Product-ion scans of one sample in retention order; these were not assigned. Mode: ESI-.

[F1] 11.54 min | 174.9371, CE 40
| mass | Intensity |
| ----- | ----- |
| 78.9590 | 46 |
| 156.9461 | 100 |

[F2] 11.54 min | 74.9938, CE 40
| mass | Intensity |
| ----- | ----- |
| 53.8032 | 3 |
| 54.4760 | 3 |
| 56.7429 | 3 |
| 59.9671 | 100 |
| 61.6423 | 3 |
| 73.0294 | 4 |
| 74.9907 | 72 |
| 74.9941 | 48 |

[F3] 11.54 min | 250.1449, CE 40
| mass | Intensity |
| ----- | ----- |
| 55.9710 | 2 |
| 78.9591 | 21 |
| 143.9117 | 2 |
| 164.9499 | 2 |
| 178.0506 | 6 |
| 179.0601 | 2 |
| 216.8510 | 13 |
| 217.8479 | 3 |
| 218.1202 | 3 |
| 231.8744 | 28 |
| 232.8731 | 4 |
| 244.8561 | 5 |
| 250.1451 | 100 |

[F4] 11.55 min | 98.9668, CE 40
| mass | Intensity |
| ----- | ----- |
| 57.0343 | 100 |
| 63.7299 | 62 |
| 76.7938 | 64 |
| 92.4809 | 68 |

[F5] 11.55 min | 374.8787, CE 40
| mass | Intensity |
| ----- | ----- |
| 78.9590 | 32 |
| 116.0603 | 3 |
| 150.8666 | 3 |
| 156.9461 | 25 |
| 216.9118 | 4 |
| 228.1927 | 3 |
| 228.2160 | 5 |
| 246.8206 | 5 |
| 260.8788 | 4 |
| 276.8889 | 38 |
| 278.8678 | 66 |
| 293.8573 | 3 |
| 310.8621 | 4 |
| 338.8583 | 67 |
| 356.8568 | 100 |

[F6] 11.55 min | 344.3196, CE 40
| mass | Intensity |
| ----- | ----- |
| 78.9593 | 28 |
| 259.7551 | 11 |
| 298.8404 | 43 |
| 335.3156 | 100 |
| 344.3209 | 29 |

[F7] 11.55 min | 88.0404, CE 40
| mass | Intensity |
| ----- | ----- |
| 50.9326 | 18 |
| 78.9590 | 100 |
| 80.9632 | 77 |
| 88.0407 | 87 |

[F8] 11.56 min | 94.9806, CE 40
| mass | Intensity |
| ----- | ----- |
| 62.7084 | 4 |
| 77.9696 | 100 |
| 84.3199 | 4 |

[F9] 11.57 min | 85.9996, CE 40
| mass | Intensity |
| ----- | ----- |
| 78.8584 | 7 |
| 85.9996 | 100 |

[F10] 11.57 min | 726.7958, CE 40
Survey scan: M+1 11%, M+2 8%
| mass | Intensity |
| ----- | ----- |
| 78.9590 | 6 |
| 156.9456 | 9 |
| 276.8900 | 9 |
| 278.8687 | 22 |
| 338.8623 | 3 |
| 356.8562 | 45 |
| 374.8107 | 3 |
| 374.8665 | 100 |
| 550.8312 | 21 |

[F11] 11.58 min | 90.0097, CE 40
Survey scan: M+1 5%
| mass | Intensity |
| ----- | ----- |
| 62.9611 | 1 |
| 80.9986 | 1 |
| 82.9608 | 1 |
| 90.0098 | 100 |

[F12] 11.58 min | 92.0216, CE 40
| mass | Intensity |
| ----- | ----- |
| 59.9671 | 9 |
| 60.9670 | 7 |
| 74.9908 | 17 |
| 75.9902 | 100 |
| 75.9941 | 13 |
| 90.1227 | 5 |
| 92.0214 | 8 |

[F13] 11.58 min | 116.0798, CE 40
| mass | Intensity |
| ----- | ----- |
| 51.1114 | 13 |
| 67.4213 | 14 |
| 85.3525 | 14 |
| 93.3674 | 13 |
| 99.9259 | 100 |
| 116.0801 | 16 |

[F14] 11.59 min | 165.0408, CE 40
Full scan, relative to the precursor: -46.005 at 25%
| mass | Intensity |
| ----- | ----- |
| 74.9906 | 11 |
| 75.0085 | 5 |
| 78.9590 | 2 |
| 91.0226 | 3 |
| 93.0011 | 2 |
| 93.0344 | 3 |
| 121.0295 | 20 |
| 149.0095 | 100 |
| 150.0313 | 2 |
| 165.0410 | 28 |

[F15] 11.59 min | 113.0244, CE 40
| mass | Intensity |
| ----- | ----- |
| 53.4763 | 14 |
| 59.2277 | 15 |
| 68.9958 | 100 |
| 74.5078 | 13 |
| 104.1614 | 15 |

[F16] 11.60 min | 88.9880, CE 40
| mass | Intensity |
| ----- | ----- |
| 51.5498 | 92 |
| 55.3506 | 96 |
| 58.5190 | 86 |
| 60.4779 | 84 |
| 63.4355 | 100 |

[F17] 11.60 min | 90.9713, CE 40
| mass | Intensity |
| ----- | ----- |
| 59.9671 | 6 |
| 74.9908 | 100 |

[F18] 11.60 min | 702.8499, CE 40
| mass | Intensity |
| ----- | ----- |
| 62.0740 | 4 |
| 78.9593 | 5 |
| 156.9463 | 65 |
| 174.9567 | 100 |
| 228.1062 | 9 |
| 304.2623 | 8 |
| 350.9206 | 47 |

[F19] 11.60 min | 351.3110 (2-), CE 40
| mass | Intensity |
| ----- | ----- |
| 78.9589 | 13 |
| 156.9461 | 66 |
| 174.9567 | 100 |

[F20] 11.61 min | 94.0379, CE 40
| mass | Intensity |
| ----- | ----- |
| 66.0349 | 9 |
| 66.0429 | 3 |
| 76.9700 | 10 |
| 88.0918 | 2 |
| 94.0378 | 100 |

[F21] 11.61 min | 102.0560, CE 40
| mass | Intensity |
| ----- | ----- |
| 55.8080 | 73 |
| 68.3439 | 78 |
| 78.8839 | 75 |
| 82.3996 | 62 |
| 94.6962 | 59 |
| 102.0561 | 100 |

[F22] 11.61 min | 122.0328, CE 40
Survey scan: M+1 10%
| mass | Intensity |
| ----- | ----- |
| 80.0812 | 45 |
| 94.0296 | 100 |
| 95.9176 | 41 |

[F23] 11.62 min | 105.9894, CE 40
| mass | Intensity |
| ----- | ----- |
| 59.9963 | 100 |
| 78.9590 | 11 |
| 105.9893 | 8 |

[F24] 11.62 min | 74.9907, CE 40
| mass | Intensity |
| ----- | ----- |
| 59.0137 | 3 |
| 59.9671 | 100 |
| 64.1730 | 3 |
| 73.0295 | 4 |
| 74.9907 | 82 |
| 74.9942 | 45 |

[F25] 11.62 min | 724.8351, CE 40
| mass | Intensity |
| ----- | ----- |
| 69.0434 | 7 |
| 78.9591 | 9 |
| 156.9463 | 52 |
| 174.9568 | 94 |
| 258.8815 | 9 |
| 276.8933 | 13 |
| 304.2484 | 18 |
| 336.8694 | 43 |
| 350.9235 | 10 |
| 354.8798 | 26 |
| 372.8904 | 100 |
| 412.8169 | 8 |

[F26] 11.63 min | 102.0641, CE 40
| mass | Intensity |
| ----- | ----- |
| 72.3780 | 41 |
| 76.8791 | 46 |
| 102.0637 | 100 |

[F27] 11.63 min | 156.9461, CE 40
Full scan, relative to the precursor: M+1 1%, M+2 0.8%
| mass | Intensity |
| ----- | ----- |
| 78.9590 | 100 |
| 156.9461 | 86 |

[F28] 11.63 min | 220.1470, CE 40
| mass | Intensity |
| ----- | ----- |
| 55.0364 | 1 |
| 55.0388 | 1 |
| 55.0443 | 1 |
| 55.0468 | 1 |
| 65.9622 | 1 |
| 78.9587 | 1 |
| 87.1081 | 1 |
| 147.0454 | 1 |
| 148.0528 | 6 |
| 177.1289 | 1 |
| 205.1234 | 26 |
| 205.1455 | 1 |
| 220.1475 | 100 |

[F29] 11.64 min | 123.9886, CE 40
| mass | Intensity |
| ----- | ----- |
| 50.8473 | 65 |
| 78.9590 | 93 |
| 87.6067 | 100 |

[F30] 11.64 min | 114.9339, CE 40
| mass | Intensity |
| ----- | ----- |
| 68.5215 | 9 |
| 97.9313 | 28 |
| 114.9340 | 100 |

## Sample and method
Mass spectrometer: Thermo Q Exactive HF-X Orbitrap
Preparation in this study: Serum extracted with 10 volumes ice-cold 80% methanol with 13C6-hippuric acid internal standard; HILIC (SeQuant ZIC-pHILIC) LC-MS on Q Exactive HF-X, full MS with polarity switching; pooled QC with data-dependent MS/MS.
Method: negative ion data-dependent MS/MS
Run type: pooled QC
Run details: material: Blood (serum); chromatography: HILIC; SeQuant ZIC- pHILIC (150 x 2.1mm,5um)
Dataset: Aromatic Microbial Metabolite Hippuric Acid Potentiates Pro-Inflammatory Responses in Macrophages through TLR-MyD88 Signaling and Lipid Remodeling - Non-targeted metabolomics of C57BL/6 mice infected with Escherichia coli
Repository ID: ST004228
